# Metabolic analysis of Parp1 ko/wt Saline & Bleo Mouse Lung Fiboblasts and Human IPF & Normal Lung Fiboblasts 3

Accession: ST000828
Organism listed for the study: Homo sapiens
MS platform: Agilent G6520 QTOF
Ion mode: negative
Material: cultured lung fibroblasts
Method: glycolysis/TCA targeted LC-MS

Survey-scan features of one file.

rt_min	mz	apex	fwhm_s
18.33	312.905	1.7e3	48
18.39	136.891	4.7e3	18
18.39	261.060	1.2e3	14
18.41	116.928	2.7e3	18
18.43	134.894	1.3e4	18
18.43	272.882	8.1e3	22
18.44	196.902	1.9e3	23
18.46	194.905	1.9e4	23
18.46	195.905	3.5e3	21
18.46	135.894	2.0e3	14
18.48	176.894	2.6e3	22
18.48	350.858	1.7e3	24
18.49	196.905	2.0e3	14
18.49	274.881	1.4e3	29
18.51	273.882	2.0e3	20
18.51	984.000	1.3e3	25
18.53	192.911	1.4e3	22
18.63	363.052	3.4e3	14
18.64	706.993	1.8e3	180
18.68	362.050	2.2e4	16
18.69	261.062	1.1e3	12
18.78	256.235	1.4e3	59
18.83	174.957	1.2e3	13
18.89	247.040	2.6e3	122
18.89	234.921	1.5e3	77
18.91	173.957	1.3e3	25
18.92	209.934	1.3e3	43
18.92	261.059	1.2e3	47
18.96	232.924	8.4e3	94
18.97	336.897	2.2e3	36
19.02	208.934	8.3e3	98
19.04	210.931	4.0e3	96
19.04	343.071	3.9e3	21
19.06	517.035	2.0e3	19
19.07	984.002	1.2e3	39
19.09	174.955	1.2e3	12
19.11	272.882	2.0e3	19
19.12	233.923	1.5e3	76
19.21	275.016	1.3e4	15
19.27	380.989	1.5e3	25
19.29	431.111	1.8e3	22
19.31	301.012	1.6e4	24
19.31	417.095	3.4e3	23
19.31	179.028	1.8e3	19
19.32	378.989	1.2e4	27
19.32	134.036	2.3e3	18
19.34	197.039	9.1e4	20
19.34	300.015	4.5e3	23
19.36	309.505	1.5e3	19
19.36	456.966	1.2e3	30
19.37	302.013	1.5e3	21
19.39	742.066	1.8e4	16
19.39	116.025	1.2e4	19
19.39	196.035	2.7e3	17
19.39	764.048	1.8e3	16
19.41	377.992	3.1e3	28
19.42	129.019	2.2e3	24
19.46	191.019	6.2e4	22
19.46	620.017	4.6e3	19
19.46	147.029	1.2e3	19
19.47	173.007	6.9e3	23
19.47	154.996	1.6e3	25
19.49	117.018	2.3e3	20
19.50	294.992	5.4e3	23
19.50	111.007	1.6e3	23
19.50	293.996	1.5e3	23
19.54	185.988	1.5e3	13
19.55	372.969	3.7e3	27
19.57	206.967	2.5e3	16
19.59	184.985	2.3e4	16
19.59	226.940	2.8e3	11
19.59	370.977	2.0e3	12
19.59	288.955	1.4e3	12
19.60	366.933	2.3e3	14
19.62	340.941	1.8e3	12
19.67	196.976	1.2e3	12
19.70	174.953	1.3e3	23
19.70	134.892	1.2e3	8
19.89	330.916	1.6e3	34
19.90	234.919	1.5e3	49
19.94	174.951	1.4e3	6
19.95	148.963	1.3e3	20
19.97	174.957	1.3e3	25
19.97	256.237	1.2e3	14
19.99	244.951	3.2e3	18
19.99	301.012	1.6e3	16
20.00	166.974	5.1e3	18
20.00	78.959	2.2e3	17
20.00	167.978	1.2e3	15
20.02	322.928	4.0e3	20
20.02	226.941	2.5e3	14
20.02	400.906	1.5e3	21
20.02	156.938	1.3e3	20
20.13	487.285	1.1e3	46
20.15	441.039	6.6e3	16
20.17	426.021	2.3e4	16
20.18	440.039	1.4e3	17
20.18	448.002	1.3e3	17
20.30	174.954	1.4e3	25
20.33	256.235	1.4e3	56
20.45	288.909	2.2e3	84
20.47	314.906	1.2e3	27
20.50	233.922	1.3e3	9
20.55	487.283	1.4e3	54
20.65	119.135	1.2e3	10
20.68	286.911	4.5e3	468
20.70	338.987	7.4e3	17
20.75	984.005	1.2e3	118
20.76	959.985	1.7e3	6
20.86	283.263	3.2e3	190
20.93	272.882	1.4e3	52
20.95	403.554	1.5e4	18
20.95	194.906	3.1e3	44
20.96	808.116	1.7e4	18
20.98	830.095	1.5e3	20
21.01	776.107	4.4e3	19
21.01	157.121	1.2e3	44
21.01	474.840	1.2e3	30
21.03	442.015	3.9e3	16
21.03	388.051	1.4e3	17
21.06	777.109	1.2e3	15
21.06	261.059	1.2e3	76
21.10	387.549	4.2e3	19
21.21	248.972	1.6e3	23
21.21	382.547	1.1e3	26
21.24	744.081	3.1e3	31
21.28	234.922	1.4e3	71
21.31	288.907	1.9e3	15
21.31	128.033	1.5e3	16
21.34	371.536	3.0e3	17
21.34	248.970	1.3e3	49
21.48	857.974	1.3e3	76
21.49	174.956	1.8e3	52
21.49	396.866	1.2e3	9
21.53	257.924	1.3e3	83
21.54	217.003	2.9e3	12
21.69	314.905	1.3e3	31
21.74	233.924	1.4e3	146
21.76	174.953	1.5e3	8
21.81	210.931	4.5e3	189
21.87	272.882	1.5e3	37
21.87	527.964	1.4e3	10
21.89	396.863	1.5e3	74
21.91	506.987	1.3e3	14
21.92	474.840	1.2e3	20
21.94	505.986	1.0e4	17
21.94	426.020	2.5e3	16
21.94	314.904	1.6e3	35
21.94	128.035	1.5e3	50
21.94	516.019	1.5e3	17
21.96	261.058	1.4e3	50
21.97	174.954	1.7e3	11
21.97	314.907	1.4e3	10
21.97	332.914	1.3e3	40
21.99	217.002	3.2e3	159
22.06	209.933	1.4e3	54
22.37	292.890	1.1e3	56
22.42	155.946	1.4e3	37
22.42	259.920	1.3e3	88
22.44	174.957	1.7e3	10
22.44	332.917	1.3e3	13
22.44	194.909	1.3e3	7
22.45	288.909	2.3e3	118
22.47	959.981	1.5e3	25
22.47	256.236	1.3e3	63
22.47	249.037	1.2e3	73
22.50	209.934	1.1e3	33
22.59	233.921	1.3e3	20
22.59	234.922	1.3e3	29
22.67	194.908	1.2e3	12
22.70	442.014	2.0e3	18
22.72	234.922	1.4e3	65
22.75	521.981	6.9e3	18
22.77	194.906	1.3e3	22
22.77	984.006	1.2e3	28
22.85	272.883	1.2e3	96
22.97	232.924	7.8e3	552
22.97	336.897	4.1e3	333
22.99	233.924	1.4e3	121
23.02	959.993	1.5e3	8
23.02	332.914	1.3e3	38
23.03	292.888	1.3e3	15
23.05	259.920	1.6e3	127
23.05	984.001	1.3e3	54
23.07	176.044	1.3e3	46
23.13	288.908	1.9e3	38
23.17	194.907	1.2e3	47
23.27	440.871	1.2e3	135
23.28	396.863	1.6e3	198
23.42	276.931	1.2e3	25
23.50	314.905	2.0e3	88
23.50	128.034	1.5e3	105
23.55	706.993	1.8e3	138
23.58	261.058	1.3e3	81
23.60	331.918	1.1e3	58
23.61	332.915	1.7e3	84
23.68	330.917	3.4e3	329
23.78	312.907	3.8e3	341
23.91	311.909	1.2e3	67
24.01	335.901	1.2e3	68
